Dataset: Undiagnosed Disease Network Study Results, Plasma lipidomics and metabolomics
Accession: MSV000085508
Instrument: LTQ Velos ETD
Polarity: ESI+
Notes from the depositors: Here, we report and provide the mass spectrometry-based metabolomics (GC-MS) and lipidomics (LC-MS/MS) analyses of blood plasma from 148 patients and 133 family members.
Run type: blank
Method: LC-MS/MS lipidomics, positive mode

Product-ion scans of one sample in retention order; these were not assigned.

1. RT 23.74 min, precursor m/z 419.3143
Large: 275.040 127.028 148.947 293.108 85.050

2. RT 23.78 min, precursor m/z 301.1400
Large: 283.249 240.243 259.317 179.089 253.029 106.064 243.160 241.130 265.269 245.029 175.085 193.027 169.099 222.864 107.939 129.101 177.003 187.101
Small: 242.032 137.071 97.099 273.270

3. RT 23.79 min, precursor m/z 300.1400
Large: 283.315 240.053 282.251 81.002 200.128 242.992 267.113 139.089 199.108 168.048
Small: 238.159 245.186 284.068 106.033

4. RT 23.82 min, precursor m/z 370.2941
Large: 123.029 154.144 198.858 98.122 81.044 310.088 352.336 95.050
Small: 217.089 314.139 254.919 247.132 284.893 205.112 203.232 312.191 339.207 204.067 124.104 311.039 185.216 307.195

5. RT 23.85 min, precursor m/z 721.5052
Large: 579.333 322.894 228.872 265.934 511.480 97.090 465.872 289.047 297.934

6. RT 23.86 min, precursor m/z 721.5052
Large: 636.413 703.500 685.703 702.601 663.512 661.485 595.509 704.498 594.458 593.406 698.680 518.223 683.485 580.335 443.420 674.875 605.392 442.297 574.481 365.370 450.114 691.544

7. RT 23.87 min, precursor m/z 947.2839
Large: 928.583 929.581 930.584 367.381 732.825 188.799 231.855 450.940 599.864

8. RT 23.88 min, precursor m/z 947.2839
Large: 928.636 929.754 887.524 930.576 888.770 886.605 861.143 829.275 911.572 914.622 862.624 940.388 912.711 871.526
Small: 822.219 851.618 809.964 859.552 910.468 827.101 865.505 788.760

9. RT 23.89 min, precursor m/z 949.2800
Large: 930.856 889.541 931.634 913.571 911.685 912.742 828.516 891.652 864.605 932.639 888.631 863.462 833.295 914.470 904.872 830.564 903.150 429.090 877.376 933.724 623.809
Small: 588.178

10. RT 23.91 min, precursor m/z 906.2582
Large: 355.070 341.018 221.084 281.051 359.028 149.045 429.089 225.043 299.062 147.066 285.009 415.037 239.095 400.985 207.032 266.999
Small: 326.967 344.977 475.004 418.995 167.055 295.103

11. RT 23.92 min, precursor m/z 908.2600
Large: 355.069 221.084 341.018 281.051 149.045 357.068 343.015 356.070 359.028 225.043 342.018 299.062 147.065 239.095 429.088 431.086 266.999 361.027 282.051 222.084 207.032 223.081

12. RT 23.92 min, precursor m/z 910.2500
Large: 357.067 221.084 343.016 341.018 149.045 355.069 356.071 281.051 342.018 283.048 223.081 359.030 225.043 361.026 358.068 147.066 222.085 344.016 282.051 299.062 431.086 227.039

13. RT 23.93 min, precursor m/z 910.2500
Large: 430.978 356.971 429.004 431.960 429.985 432.954 354.980 342.989 355.926 357.958 340.909 341.949
Small: 892.946 283.059 266.964 358.957 505.092 281.024 268.961 343.984 881.468 344.950

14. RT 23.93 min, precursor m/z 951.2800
Large: 893.713 933.016 933.929 913.553 911.501 890.477 928.745 834.609 599.643 820.515 586.528 729.696 667.783 353.198 509.603 910.669 897.935 280.039 604.441 914.720 461.481 835.619

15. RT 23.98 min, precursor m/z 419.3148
Large: 275.016 127.011 148.902 293.107 85.052 71.058

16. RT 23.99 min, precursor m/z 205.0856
Large: 205.086 104.071 105.074 163.968
Small: 155.029

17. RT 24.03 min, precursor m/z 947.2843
Large: 928.722 930.555 929.605 913.004 911.329 862.541 887.683 888.763 909.663 897.508 886.266 482.100 543.468 861.629
Small: 857.609 856.598 629.880 900.789 825.555 809.747 641.594 820.451

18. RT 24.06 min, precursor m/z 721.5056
Large: 703.262 685.290 594.400 636.331 397.287 661.579 704.268 595.271 663.308 580.401 454.239 606.625 593.495 604.786 441.359 655.311 283.184 659.459
Small: 686.611 643.372 677.127 448.030

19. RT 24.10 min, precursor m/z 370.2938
Large: 123.071 154.082 199.173 352.283 81.079
Small: 339.272 310.154 95.031 98.114 353.229 310.909 139.186 217.089 272.105 296.248 208.088 247.109

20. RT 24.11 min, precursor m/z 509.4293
Large: 509.436 356.289 154.132 478.486
Small: 491.394 357.318 479.380 449.528 123.059

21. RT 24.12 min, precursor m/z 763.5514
Large: 745.534 510.224 511.220 747.483
Small: 509.225 256.943 184.074 506.788 705.020 415.769 331.763 552.398 112.044 367.335 468.243 390.839 514.427 673.013 635.337 175.789 195.234 552.881

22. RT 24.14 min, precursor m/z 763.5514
Large: 745.661 747.445 746.596 510.359 511.247
Small: 705.177 744.900 705.788 727.765 383.103 703.642 567.281 702.767 732.842 704.565 755.463 728.692 687.369 673.524 707.724

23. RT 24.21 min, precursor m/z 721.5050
Large: 594.412 685.497 661.442 703.761 704.534 636.387 580.374 703.005 663.627 397.244 595.463 328.112 581.398 618.470 454.251 593.462
Small: 675.381 691.952 477.543 601.670 679.372 637.152

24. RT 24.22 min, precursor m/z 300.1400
Large: 300.141 283.168 240.277 264.031
Small: 187.141 161.117 259.046 200.116 214.909 106.088 196.815 110.979 141.140

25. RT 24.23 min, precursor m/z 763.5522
Large: 745.535 510.230 511.225 509.220 184.073
Small: 493.231 520.789 525.434 673.498 367.042 632.102 602.721 420.450 241.028 171.218 304.998 313.212 141.024 461.951 359.270 481.284 622.813

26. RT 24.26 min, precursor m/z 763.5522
Large: 745.447 747.423 746.549 705.681 511.137
Small: 703.615 704.745 665.510 510.289 727.450 733.234 509.313 702.763 748.263 369.057 575.324 381.100 553.078

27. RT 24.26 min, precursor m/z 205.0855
Large: 205.086 104.070 163.968 105.074
Small: 157.118

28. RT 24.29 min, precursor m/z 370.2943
Large: 123.094 154.095 199.191 339.302 217.155 98.071
Small: 247.187 310.229 352.343 312.321 311.188 78.887 328.328 313.036 335.290 135.124

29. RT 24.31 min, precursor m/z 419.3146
Large: 274.996 127.001 148.912 293.163 85.072

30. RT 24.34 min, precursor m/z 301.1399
Large: 301.136 240.303 245.108 159.015 283.190 242.833
Small: 184.894 214.966 284.180 273.179 242.190 259.224 150.891 282.144 286.136 171.011 255.237

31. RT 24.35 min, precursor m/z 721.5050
Large: 721.505 594.380 580.364 667.481 454.226 595.377 468.237 705.455 593.380 479.899 362.877 107.966 95.064 152.884 420.773

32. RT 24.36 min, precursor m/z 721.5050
Large: 594.416 580.375 595.364 579.380 703.615 593.506 685.520 704.719 663.504 702.537
Small: 661.610 453.364 636.494 454.240 603.009 701.558 581.403 686.755 443.256 575.343 607.301 468.302

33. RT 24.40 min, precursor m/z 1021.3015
Large: 963.254 984.567 889.599 983.318 907.308 768.359 964.887 1003.361 960.628 773.633 1004.470 623.409 961.255 974.488 959.815 467.273 1005.711
Small: 695.532 739.497 709.639

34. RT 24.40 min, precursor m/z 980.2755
Large: 281.051 341.018 221.084 355.070 149.045 299.061 359.028 415.036 225.043 147.066 429.088 207.032 239.095 285.010 400.985 266.999 326.965
Small: 344.976 475.004 295.103 324.986 418.993

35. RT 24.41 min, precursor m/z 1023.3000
Large: 781.337 965.832 903.575 1004.758 981.592 962.004 849.339 994.793 965.229 1002.653 987.837

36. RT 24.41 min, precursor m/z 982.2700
Large: 221.084 281.051 341.018 149.045 355.070 299.062 225.043 359.028 343.016 357.067 282.051 147.065 356.071 283.049 342.018 207.032 415.037 266.999 239.095 360.030 417.035 429.088

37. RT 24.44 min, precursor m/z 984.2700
Large: 149.045 221.084 281.051 343.016 283.048 357.068 341.018 282.051 355.069 225.042 342.019 299.062 361.025 147.065 356.070 222.084 300.063 417.036 207.032 223.081 344.015 431.086

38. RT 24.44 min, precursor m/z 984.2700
Large: 431.067 283.055 505.055 281.091 430.100 432.055 282.070 429.085 357.091 433.050 506.164 504.117 343.037 966.989 507.108 356.149 355.170 503.128 342.202 341.084 284.093 358.073

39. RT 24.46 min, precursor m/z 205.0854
Large: 205.086 104.071 105.073 163.969
Small: 197.860 197.793 97.104 95.872

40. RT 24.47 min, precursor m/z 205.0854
Large: 148.951 163.943 104.088
Small: 105.058 146.846 162.894

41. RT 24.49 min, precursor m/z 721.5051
Large: 721.504 594.379 580.362 454.223 667.480 595.390 468.241 327.078 213.901 453.216 593.381 253.836
Small: 704.087 191.145 217.137 121.963 585.681 102.056 274.947 166.926 439.219

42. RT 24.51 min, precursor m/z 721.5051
Large: 594.340 580.309 703.587 595.301 636.303 581.335 685.321 593.431 661.396 454.176 704.537 663.460 579.173 468.261
Small: 702.436 605.172 469.343 633.688 662.327 453.221 634.343 706.158

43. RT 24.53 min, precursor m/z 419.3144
Large: 275.065 127.030 148.961 293.116
Small: 274.081

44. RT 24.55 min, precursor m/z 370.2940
Large: 123.143 154.045 199.172 310.156 217.148 353.326
Small: 311.244 339.303 98.093 289.231 247.222 335.024 175.222 227.185 229.961 352.289 244.235 190.131 208.159 282.005 159.112 161.148

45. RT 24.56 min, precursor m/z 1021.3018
Large: 874.677 1018.755 271.055 400.888 487.270 236.141 310.887 177.009 641.792 694.304 910.840 111.079 878.217 696.107 249.241 109.846 122.909

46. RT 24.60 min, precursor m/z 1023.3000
Large: 987.652 1005.712 965.563 938.523 994.716 963.561 962.547 969.495 1004.816 980.940 921.910
Small: 907.457 720.273 886.771 856.839 989.639 802.230 909.491 689.447 861.562 941.708 819.719

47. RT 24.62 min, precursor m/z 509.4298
Large: 356.250 478.390 154.090
Small: 491.449 357.343 479.434 451.090 123.118

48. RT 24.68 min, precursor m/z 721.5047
Large: 594.374 595.381 667.481 454.220 580.360 593.375 581.357 240.765 528.272 101.857 277.024 214.122 539.639 113.957

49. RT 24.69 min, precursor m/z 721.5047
Large: 594.306 595.391 636.555 703.572 704.403 593.414 580.396 661.353 579.357 663.539 581.370 702.535 685.516 686.757 712.055 442.452
Small: 454.292 455.253 551.189 635.824 619.239 387.283

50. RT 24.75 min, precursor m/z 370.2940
Large: 123.036 199.175 154.139 352.223 339.334 98.112
Small: 353.347 217.058 311.152 310.146 95.131 328.107 286.110 255.013 176.183 243.245 79.087 188.089 254.316 361.347 335.291

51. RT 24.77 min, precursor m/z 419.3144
Large: 275.069 127.068 148.959 293.186 85.071
Small: 273.218 167.026 401.316

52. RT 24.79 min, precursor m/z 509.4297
Large: 356.244 154.091 478.390 357.224
Small: 491.316 479.432 492.368 248.168 449.377 123.088

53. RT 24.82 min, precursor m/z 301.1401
Large: 241.096 240.150 259.180 187.076 174.966 123.110 194.906 155.897 110.849 177.087 170.851 208.172 227.082 150.964 182.899 283.199 216.268
Small: 268.995 185.942

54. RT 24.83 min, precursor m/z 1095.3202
Large: 1078.759 1077.746 1011.484 1059.999 1060.713 1054.856 817.698 1037.785 1086.979 1035.444
Small: 1036.553 975.255 1006.857 1058.118 1089.751 996.722 911.162 1041.557 1079.519 907.734 963.547 1066.951

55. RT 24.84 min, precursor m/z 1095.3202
Large: 1077.694 941.504 682.212 593.926 501.342 955.684 975.220 415.869 638.752 449.068 159.000 582.993 227.208 487.650 853.249 173.173

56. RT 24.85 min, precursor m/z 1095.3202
Large: 1077.531 1078.625 1076.147 1048.761 1035.304 1010.602 1059.810
Small: 1052.744 718.112 1086.698 979.784 1036.967 729.711 1035.940 1074.791 1047.615 1013.577 981.822 1057.559 1062.650 963.824 1037.718

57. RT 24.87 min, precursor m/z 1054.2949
Large: 355.070 221.084 281.051 341.018 149.045 356.071 299.061 225.043 342.018 147.066 207.032 282.052 359.028 415.036 239.095 285.009 222.085 416.036 400.983 267.000 326.965 300.062

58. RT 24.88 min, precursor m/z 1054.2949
Large: 355.070 281.051 221.084 341.018 149.045 299.061 225.043 415.036 359.028 147.066 266.999 207.032 285.009 239.095 400.984 429.089 326.965
Small: 344.977 475.003 295.104 167.056

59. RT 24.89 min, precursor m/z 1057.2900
Large: 221.084 281.051 149.045 355.069 356.070 341.017 299.061 282.051 147.065 357.067 342.017 225.042 222.085 207.032 359.027 283.048 343.013 285.010 416.036 239.095 300.060 415.034

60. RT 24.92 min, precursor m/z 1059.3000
Large: 221.084 149.045 357.068 281.051 283.049 356.070 343.016 355.070 222.085 282.052 358.069 223.081 225.043 342.019 299.062 207.033 341.018 147.066 344.016 417.035 361.026 301.058

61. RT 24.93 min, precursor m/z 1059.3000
Large: 356.967 354.957 358.042 355.958 430.986 280.989 282.910 506.033 281.942 505.005 431.973 430.004 358.954 504.018 506.904 266.944 1041.427 429.057 283.973 342.999 268.912 433.030

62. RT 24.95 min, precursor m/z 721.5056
Large: 703.693 702.652 594.413 454.350 580.429 595.422 636.414 661.567 704.598 455.444 685.701
Small: 663.511 308.211 291.255 684.932 155.058 615.618 427.409 479.253 469.272 622.656 675.567

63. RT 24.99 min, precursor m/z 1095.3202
Large: 1078.697 1077.675 1060.757 1075.785 964.989 700.045 1037.038 966.669 1011.717 1011.055 963.432 1038.362 1052.507 951.432 1074.740
Small: 1079.870 990.109 1048.899 1065.032 981.967 739.522 747.488
